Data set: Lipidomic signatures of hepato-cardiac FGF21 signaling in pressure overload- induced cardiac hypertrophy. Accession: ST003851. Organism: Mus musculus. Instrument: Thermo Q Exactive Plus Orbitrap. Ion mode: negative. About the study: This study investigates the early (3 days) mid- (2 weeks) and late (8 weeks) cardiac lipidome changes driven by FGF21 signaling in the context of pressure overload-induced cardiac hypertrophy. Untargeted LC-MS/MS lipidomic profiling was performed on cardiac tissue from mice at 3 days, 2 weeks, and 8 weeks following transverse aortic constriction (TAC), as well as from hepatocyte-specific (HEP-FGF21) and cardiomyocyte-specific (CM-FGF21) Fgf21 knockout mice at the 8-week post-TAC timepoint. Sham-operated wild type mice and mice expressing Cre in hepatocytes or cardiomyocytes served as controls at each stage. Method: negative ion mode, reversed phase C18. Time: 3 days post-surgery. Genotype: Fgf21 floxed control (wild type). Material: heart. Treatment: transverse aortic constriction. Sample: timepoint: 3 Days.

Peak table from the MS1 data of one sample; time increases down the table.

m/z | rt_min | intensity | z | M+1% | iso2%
209.0036 | 15.42 | 6.4e4 | - | - | -
258.9009 | 15.43 | 1.1e5 | - | - | -
212.9102 | 15.43 | 8.6e4 | - | - | -
1485.9804 | 15.43 | 7.9e4 | 1 | 95 | 57
200.9972 | 15.44 | 7.0e4 | - | - | -
220.8868 | 15.45 | 2.9e5 | - | - | -
222.8839 | 15.45 | 2.0e5 | - | - | -
192.9885 | 15.45 | 9.0e4 | - | - | -
711.4797 | 15.49 | 2.2e5 | 2 | 89 | -
1455.9666 | 15.50 | 3.2e5 | 1 | 87 | 47
1481.9836 | 15.50 | 1.8e5 | 1 | 71 | -
1213.3653 | 15.51 | 1.1e5 | 2 | 85 | -
1478.4405 | 15.51 | 8.3e4 | 2 | 114 | -
805.6247 | 15.53 | 6.6e4 | - | - | -
920.7726 | 15.54 | 1.2e5 | - | - | -
152.9945 | 15.55 | 6.9e4 | - | - | -
232.9618 | 15.56 | 1.9e5 | - | - | -
215.0093 | 15.56 | 1.8e5 | - | - | -
831.4595 | 15.56 | 1.8e5 | 1 | 52 | -
833.4753 | 15.56 | 1.4e5 | - | - | -
946.7883 | 15.58 | 1.8e5 | 1 | 73 | -
739.0004 | 15.59 | 1.3e5 | - | - | -
846.7566 | 15.59 | 6.5e4 | 1 | 81 | -
537.0179 | 15.59 | 6.4e4 | - | - | -
473.2831 | 15.60 | 1.5e5 | - | - | -
222.8839 | 15.63 | 1.8e5 | - | - | -
1411.9667 | 15.63 | 1.6e5 | 1 | 91 | 46
1188.3584 | 15.63 | 6.6e4 | - | - | -
258.9009 | 15.64 | 1.1e5 | - | - | -
763.5071 | 15.64 | 8.8e4 | - | - | -
262.9952 | 15.64 | 6.8e4 | - | - | -
1437.9820 | 15.65 | 3.2e5 | 1 | 84 | 49
762.5034 | 15.65 | 1.7e5 | 2 | 72 | -
433.0120 | 15.65 | 7.3e4 | - | - | -
1198.8801 | 15.66 | 2.3e5 | 1 | 84 | 37
1224.8951 | 15.69 | 1.4e5 | 1 | 76 | 40
862.6858 | 15.69 | 1.1e5 | 1 | 58 | -
1407.9722 | 15.72 | 1.8e5 | 1 | 85 | 43
218.9880 | 15.72 | 9.1e4 | - | - | -
1401.9720 | 15.73 | 2.2e5 | 1 | 36 | -
1373.9500 | 15.73 | 1.2e5 | 1 | 87 | 45
1433.9872 | 15.73 | 1.0e5 | 1 | 85 | -
473.2830 | 15.75 | 1.1e5 | 1 | 44 | -
351.0093 | 15.75 | 7.0e4 | - | - | -
1242.9050 | 15.76 | 9.2e4 | 1 | 94 | -
1457.9844 | 15.77 | 3.1e5 | 1 | 89 | 49
1457.0119 | 15.78 | 1.8e5 | - | - | -
712.4875 | 15.79 | 1.5e5 | 2 | 96 | -
1480.9585 | 15.79 | 6.8e4 | 2 | 114 | -
738.5035 | 15.84 | 2.9e5 | 2 | 96 | -
833.4752 | 15.84 | 8.9e4 | 1 | 52 | -
1484.0011 | 15.87 | 1.9e5 | 1 | 92 | -
1461.0030 | 15.91 | 7.5e4 | - | - | -
1413.9819 | 15.92 | 1.1e5 | 1 | 91 | 47
1439.9981 | 15.93 | 1.9e5 | - | - | -
948.8044 | 15.94 | 1.5e5 | 1 | 60 | -
1100.8282 | 15.96 | 2.0e5 | 1 | 76 | -
1441.0010 | 15.96 | 1.7e5 | 1 | 51 | 21
1466.0128 | 15.97 | 3.2e5 | 1 | 98 | 52
763.5114 | 15.97 | 8.1e4 | 2 | 71 | -
724.4880 | 15.98 | 1.4e5 | 2 | 72 | -
153.8674 | 15.98 | 8.8e4 | - | - | -
180.8586 | 15.98 | 7.9e4 | - | - | -
750.5032 | 15.98 | 7.3e4 | 2 | 107 | -
737.4963 | 15.98 | 7.0e4 | - | - | -
974.8202 | 15.99 | 2.1e5 | 1 | 79 | 23
258.9010 | 15.99 | 1.4e5 | - | - | -
201.8583 | 15.99 | 1.1e5 | - | - | -
155.8645 | 15.99 | 6.8e4 | - | - | -
219.8324 | 15.99 | 6.5e4 | - | - | -
1226.9110 | 16.00 | 2.0e5 | 1 | 88 | 35
1409.9873 | 16.01 | 1.2e5 | 1 | 94 | 45
1375.9651 | 16.01 | 9.3e4 | 1 | 103 | -
200.1186 | 16.06 | 7.7e4 | - | - | -
1436.0022 | 16.08 | 1.2e5 | 1 | 86 | 40
726.5037 | 16.13 | 2.4e5 | 1 | 35 | -
1486.0175 | 16.13 | 1.9e5 | 1 | 85 | 42
713.4958 | 16.13 | 1.4e5 | 2 | 118 | -
1166.3737 | 16.13 | 7.0e4 | - | - | -
739.5113 | 16.14 | 1.9e5 | 2 | 112 | -
1178.8797 | 16.14 | 6.4e4 | 2 | 98 | -
988.8358 | 16.18 | 7.3e4 | 1 | 62 | -
311.1640 | 16.22 | 8.9e4 | - | - | -
265.1483 | 16.22 | 8.1e4 | - | - | -
1442.0133 | 16.23 | 1.2e5 | 1 | 72 | 45
1415.9978 | 16.23 | 7.9e4 | 1 | 80 | -
178.8578 | 16.25 | 1.5e5 | - | - | -
159.9776 | 16.25 | 1.4e5 | - | - | -
713.4959 | 16.25 | 1.3e5 | 2 | 117 | -
199.8500 | 16.25 | 9.1e4 | - | - | -
740.5153 | 16.25 | 8.3e4 | 2 | 57 | -
167.8333 | 16.27 | 2.8e5 | - | - | -
189.8605 | 16.27 | 2.6e5 | - | - | -
198.8637 | 16.27 | 2.5e5 | - | - | -
168.8352 | 16.27 | 2.4e5 | - | - | -
726.5031 | 16.27 | 2.4e5 | 2 | 87 | -
217.8777 | 16.27 | 2.1e5 | - | - | -
180.8586 | 16.27 | 2.0e5 | - | - | -
740.0133 | 16.27 | 2.0e5 | 1 | 24 | -
172.8292 | 16.27 | 1.9e5 | - | - | -
259.9012 | 16.27 | 1.9e5 | - | - | -
164.8384 | 16.27 | 1.5e5 | - | - | -
162.8413 | 16.27 | 1.5e5 | - | - | -
191.8578 | 16.27 | 1.5e5 | - | - | -
244.8971 | 16.27 | 1.3e5 | - | - | -
218.8753 | 16.27 | 1.3e5 | - | - | -
723.4809 | 16.27 | 1.2e5 | - | - | -
202.8565 | 16.27 | 1.2e5 | - | - | -
738.5035 | 16.27 | 1.2e5 | 2 | 76 | -
747.4807 | 16.27 | 9.9e4 | 2 | 81 | -
174.8280 | 16.27 | 9.2e4 | - | - | -
164.8880 | 16.27 | 8.8e4 | - | - | -
219.8749 | 16.27 | 8.7e4 | - | - | -
220.8726 | 16.27 | 8.4e4 | - | - | -
173.0445 | 16.27 | 8.1e4 | - | - | -
166.8339 | 16.27 | 7.2e4 | - | - | -
183.8970 | 16.27 | 6.9e4 | - | - | -
173.8681 | 16.27 | 6.6e4 | - | - | -
751.5117 | 16.27 | 6.4e4 | 2 | 98 | -
193.8531 | 16.27 | 6.4e4 | - | - | -
234.8197 | 16.29 | 2.7e5 | - | - | -
724.4873 | 16.29 | 1.4e5 | 2 | 92 | -
191.8558 | 16.29 | 1.2e5 | - | - | -
236.8168 | 16.29 | 9.6e4 | - | - | -
171.8843 | 16.29 | 9.2e4 | - | - | -
196.9007 | 16.29 | 8.4e4 | - | - | -
218.8771 | 16.29 | 8.1e4 | - | - | -
172.8309 | 16.29 | 7.6e4 | - | - | -
195.8544 | 16.29 | 6.5e4 | - | - | -
275.1658 | 16.29 | 6.4e4 | - | - | -
481.0133 | 16.29 | 6.3e4 | - | - | -
174.8599 | 16.30 | 1.2e5 | - | - | -
161.8884 | 16.30 | 6.6e4 | - | - | -
976.8358 | 16.33 | 3.1e5 | 1 | 66 | 29
714.5031 | 16.33 | 2.1e5 | 2 | 83 | -
194.9050 | 16.33 | 1.3e5 | - | - | -
1166.8803 | 16.33 | 1.1e5 | 2 | 140 | -
723.9822 | 16.33 | 9.6e4 | - | - | -
727.5088 | 16.33 | 8.7e4 | 2 | 94 | -
224.8811 | 16.33 | 8.5e4 | - | - | -
748.4862 | 16.33 | 7.4e4 | 2 | 74 | -
1179.8855 | 16.33 | 7.1e4 | 2 | 138 | -
325.1809 | 16.34 | 7.6e4 | - | - | -
216.8533 | 16.34 | 6.9e4 | - | - | -
1426.9840 | 16.36 | 1.4e5 | - | - | -
1002.8518 | 16.37 | 1.0e5 | 1 | 67 | -
435.0079 | 16.39 | 6.4e4 | - | - | -
155.8645 | 16.44 | 2.2e5 | - | - | -
1483.0476 | 16.44 | 1.5e5 | 1 | 55 | -
179.8592 | 16.44 | 8.7e4 | - | - | -
182.8557 | 16.44 | 6.9e4 | - | - | -
701.9971 | 16.45 | 9.4e4 | - | - | -
724.9897 | 16.45 | 7.2e4 | - | - | -
178.8578 | 16.46 | 1.6e5 | - | - | -
177.8590 | 16.46 | 1.5e5 | - | - | -
740.5194 | 16.46 | 6.5e4 | 2 | 100 | -
727.5118 | 16.47 | 9.6e4 | - | - | -
182.8607 | 16.47 | 8.7e4 | - | - | -
176.8583 | 16.47 | 7.2e4 | - | - | -
160.9727 | 16.48 | 1.2e5 | - | - | -
902.8202 | 16.51 | 1.0e5 | 1 | 80 | -
1418.0132 | 16.51 | 7.9e4 | 1 | 72 | -
340.9410 | 16.53 | 3.0e5 | 1 | 17 | -
218.9881 | 16.56 | 1.3e5 | - | - | -
159.8927 | 16.56 | 8.4e4 | - | - | -
714.5031 | 16.56 | 7.6e4 | - | - | -
187.0967 | 16.58 | 2.5e5 | - | - | -
191.8560 | 16.58 | 2.1e5 | - | - | -
342.8557 | 16.58 | 1.8e5 | - | - | -
673.4824 | 16.58 | 1.5e5 | - | - | -
275.1658 | 16.58 | 1.5e5 | - | - | -
355.0205 | 16.58 | 1.3e5 | - | - | -
164.8368 | 16.58 | 1.0e5 | - | - | -
160.8916 | 16.58 | 1.0e5 | - | - | -
701.4954 | 16.58 | 9.3e4 | 2 | 99 | -
162.9126 | 16.58 | 9.1e4 | - | - | -
196.9007 | 16.58 | 8.8e4 | - | - | -
156.8971 | 16.58 | 8.4e4 | - | - | -
405.0173 | 16.58 | 8.2e4 | - | - | -
156.8937 | 16.58 | 7.7e4 | - | - | -
343.8535 | 16.58 | 6.6e4 | - | - | -
713.4950 | 16.58 | 6.4e4 | - | - | -
197.0023 | 16.58 | 6.3e4 | - | - | -
242.1762 | 16.60 | 2.8e5 | - | - | -
164.8384 | 16.60 | 2.8e5 | - | - | -
162.8413 | 16.60 | 2.6e5 | - | - | -
172.8309 | 16.60 | 2.5e5 | - | - | -
183.8970 | 16.60 | 2.3e5 | - | - | -
173.8681 | 16.60 | 2.3e5 | - | - | -
197.9624 | 16.60 | 2.1e5 | - | - | -
192.9280 | 16.60 | 2.0e5 | - | - | -
175.8651 | 16.60 | 1.9e5 | - | - | -
341.8581 | 16.60 | 1.8e5 | - | - | -
723.4797 | 16.60 | 1.6e5 | 2 | 90 | -
340.8603 | 16.60 | 1.4e5 | - | - | -
173.0809 | 16.60 | 1.3e5 | - | - | -
201.1124 | 16.60 | 1.3e5 | - | - | -
173.0445 | 16.60 | 1.2e5 | - | - | -
164.8880 | 16.60 | 1.1e5 | - | - | -
215.0920 | 16.60 | 1.1e5 | - | - | -
